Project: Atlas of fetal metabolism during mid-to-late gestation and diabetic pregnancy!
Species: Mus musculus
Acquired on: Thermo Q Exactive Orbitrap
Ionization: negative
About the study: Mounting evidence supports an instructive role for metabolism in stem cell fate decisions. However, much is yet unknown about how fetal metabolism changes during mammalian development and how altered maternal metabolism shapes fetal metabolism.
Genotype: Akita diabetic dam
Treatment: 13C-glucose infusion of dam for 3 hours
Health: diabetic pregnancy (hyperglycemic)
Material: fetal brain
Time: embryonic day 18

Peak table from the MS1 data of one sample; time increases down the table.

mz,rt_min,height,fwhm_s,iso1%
162.039,6.12,1.6e4,26,-
72.968,6.12,1.3e4,60,-
341.171,6.17,1.3e5,19,15
309.045,6.17,9.8e4,29,-
245.113,6.17,8.5e4,25,-
365.035,6.17,7.8e4,73,-
339.191,6.17,4.3e4,16,-
362.102,6.17,4.2e4,19,-
175.071,6.17,4.2e4,56,-
363.153,6.17,3.9e4,16,-
347.025,6.17,3.2e4,50,-
287.064,6.17,1.9e4,16,-
80.010,6.17,1.6e4,91,-
156.102,6.17,1.5e4,22,-
112.039,6.17,1.4e4,26,-
185.154,6.17,1.4e4,39,-
133.013,6.22,2.1e5,26,-
184.967,6.22,6.8e4,54,-
355.051,6.22,5.6e4,22,-
347.057,6.22,5.6e4,16,-
120.065,6.22,3.8e4,19,-
220.118,6.27,2.3e5,23,9
182.954,6.27,1.3e5,124,-
103.002,6.27,1.1e5,29,-
99.044,6.27,1.0e5,26,-
73.028,6.27,9.3e4,29,-
365.119,6.27,7.8e4,16,-
141.015,6.27,7.0e4,19,-
326.072,6.27,5.0e4,32,-
327.158,6.27,4.9e4,19,-
185.006,6.27,4.8e4,19,-
135.044,6.27,4.5e4,38,-
195.074,6.27,4.5e4,19,-
160.096,6.27,4.4e4,19,-
325.040,6.27,4.2e4,26,-
345.103,6.27,3.8e4,19,-
262.129,6.27,3.5e4,13,-
193.071,6.27,3.3e4,26,-
238.049,6.27,3.2e4,32,-
161.055,6.27,3.1e4,29,-
361.125,6.27,2.7e4,41,-
304.101,6.27,2.7e4,13,-
479.078,6.27,2.5e4,13,-
201.124,6.27,2.3e4,13,-
178.108,6.27,2.2e4,13,-
224.998,6.27,2.0e4,13,-
204.087,6.27,1.9e4,16,-
236.076,6.27,1.9e4,19,-
158.117,6.32,1.3e5,26,-
303.057,6.32,1.0e5,19,-
437.069,6.32,6.8e4,16,-
135.012,6.32,6.3e4,35,-
154.016,6.32,5.2e4,19,-
182.998,6.32,3.2e4,29,-
173.081,6.32,3.0e4,26,-
144.102,6.32,2.8e4,19,-
206.102,6.32,2.7e4,19,-
403.027,6.32,2.5e4,13,-
157.010,6.32,2.0e4,22,-
166.030,6.32,1.7e4,29,-
94.982,6.32,1.5e4,16,-
174.039,6.38,1.4e5,41,-
359.047,6.38,9.3e4,26,-
323.078,6.38,8.2e4,22,-
315.092,6.38,7.6e4,16,-
267.025,6.38,6.1e4,13,-
197.021,6.38,5.5e4,19,-
335.049,6.38,5.0e4,13,-
279.052,6.38,4.2e4,32,-
184.968,6.38,2.7e4,32,-
419.007,6.38,1.8e4,13,-
168.017,6.38,1.3e4,13,-
142.916,6.43,7.7e4,16,-
254.932,6.43,7.1e4,26,-
252.935,6.43,6.9e4,29,-
140.918,6.43,6.7e4,19,-
377.057,6.43,3.9e4,23,-
256.058,6.43,3.1e4,13,-
353.089,6.43,2.5e4,13,-
357.032,6.43,2.1e4,22,-
435.053,6.43,2.0e4,13,-
284.125,6.43,1.9e4,22,-
230.985,6.43,1.7e4,73,-
80.915,6.49,1.9e5,26,-
307.066,6.49,1.7e5,26,13
78.917,6.49,1.6e5,26,-
196.073,6.49,1.6e5,16,-
258.982,6.49,1.5e5,20,15
205.037,6.49,1.1e5,19,-
257.077,6.49,1.1e5,20,-
182.938,6.49,1.0e5,23,-
182.974,6.49,7.8e4,316,-
269.961,6.49,7.6e4,26,-
411.081,6.49,7.5e4,16,-
146.081,6.49,6.7e4,32,-
271.959,6.49,6.6e4,26,-
303.001,6.49,5.9e4,16,-
198.070,6.49,5.3e4,13,-
282.119,6.49,4.7e4,29,-
257.818,6.49,4.3e4,16,-
272.054,6.49,4.2e4,19,-
255.821,6.49,4.0e4,16,-
125.034,6.49,4.0e4,20,-
224.012,6.49,3.5e4,26,-
283.029,6.49,3.4e4,29,-
361.006,6.49,3.2e4,29,-
219.036,6.49,3.1e4,16,-
192.987,6.49,3.0e4,13,-
211.082,6.49,2.7e4,16,-
185.021,6.49,2.5e4,13,-
378.096,6.49,2.1e4,19,-
449.103,6.49,2.1e4,13,-
178.071,6.49,2.1e4,19,-
379.068,6.49,2.0e4,13,-
164.835,6.54,2.0e5,16,-
293.054,6.54,1.5e5,22,-
254.881,6.54,1.4e5,26,-
252.883,6.54,1.4e5,22,-
221.052,6.54,1.1e5,32,-
218.042,6.54,9.3e4,22,-
330.918,6.54,8.9e4,16,-
218.940,6.54,5.3e4,16,-
96.994,6.54,5.2e4,22,-
295.051,6.54,5.0e4,19,-
314.905,6.54,4.7e4,16,-
223.049,6.54,4.1e4,16,-
332.915,6.54,4.1e4,13,-
134.864,6.54,4.0e4,35,-
268.930,6.54,3.5e4,16,-
270.928,6.54,3.2e4,16,-
188.066,6.54,3.1e4,23,-
182.976,6.54,3.1e4,139,-
298.023,6.54,2.9e4,26,-
74.960,6.54,2.9e4,13,-
220.039,6.54,2.8e4,16,-
332.858,6.54,2.4e4,16,-
330.860,6.54,2.3e4,13,-
248.977,6.54,2.3e4,13,-
252.054,6.54,2.3e4,26,-
92.927,6.60,1.5e5,19,-
94.924,6.60,1.2e5,22,-
312.907,6.60,8.2e4,19,-
132.866,6.60,6.9e4,32,-
239.114,6.60,5.4e4,19,-
196.064,6.60,4.7e4,22,-
170.832,6.60,4.2e4,22,-
306.012,6.60,4.1e4,19,-
158.845,6.60,3.9e4,13,-
330.060,6.60,3.2e4,13,-
190.050,6.60,3.0e4,22,-
220.936,6.60,2.6e4,70,-
159.541,6.60,2.0e4,13,-
227.088,6.65,6.6e4,29,-
304.015,6.65,5.9e4,19,-
184.894,6.65,4.4e4,69,-
269.014,6.65,3.5e4,22,-
174.977,6.65,2.7e4,16,-
369.084,6.65,2.3e4,19,-
199.804,6.70,2.2e5,29,-
348.086,6.70,1.6e5,19,-
326.064,6.70,1.3e5,16,-
280.103,6.70,1.3e5,19,-
262.995,6.70,1.2e5,19,-
260.997,6.70,1.1e5,19,-
285.045,6.70,8.7e4,22,-
227.032,6.70,8.3e4,32,-
366.056,6.70,8.1e4,16,-
226.907,6.70,7.4e4,35,-
227.005,6.70,5.7e4,26,-
390.980,6.70,5.4e4,28,-
327.086,6.70,5.4e4,35,-
325.094,6.70,5.1e4,16,-
379.015,6.70,4.5e4,22,-
369.120,6.70,3.6e4,13,-
229.029,6.70,2.8e4,29,-
96.964,6.70,2.4e4,16,-
228.902,6.70,2.4e4,19,-
290.087,6.76,2.3e5,19,-
286.911,6.76,2.0e5,26,-
381.030,6.76,2.0e5,28,16
187.091,6.76,1.8e5,22,-
225.064,6.76,1.8e5,19,-
344.074,6.76,1.7e5,16,-
311.108,6.76,1.5e5,19,-
209.933,6.76,1.3e5,26,-
178.005,6.76,1.3e5,13,-
288.119,6.76,1.3e5,19,-
220.057,6.76,1.2e5,16,-
244.022,6.76,1.1e5,25,-
371.135,6.76,9.9e4,16,-
288.908,6.76,9.8e4,26,-
363.021,6.76,9.7e4,19,-
300.001,6.76,9.4e4,16,-
364.984,6.76,8.2e4,29,-
131.045,6.76,8.2e4,22,-
305.044,6.76,8.0e4,44,-
381.083,6.76,7.4e4,19,-
209.988,6.76,6.7e4,38,-
184.080,6.76,6.0e4,22,-
373.098,6.76,5.9e4,16,-
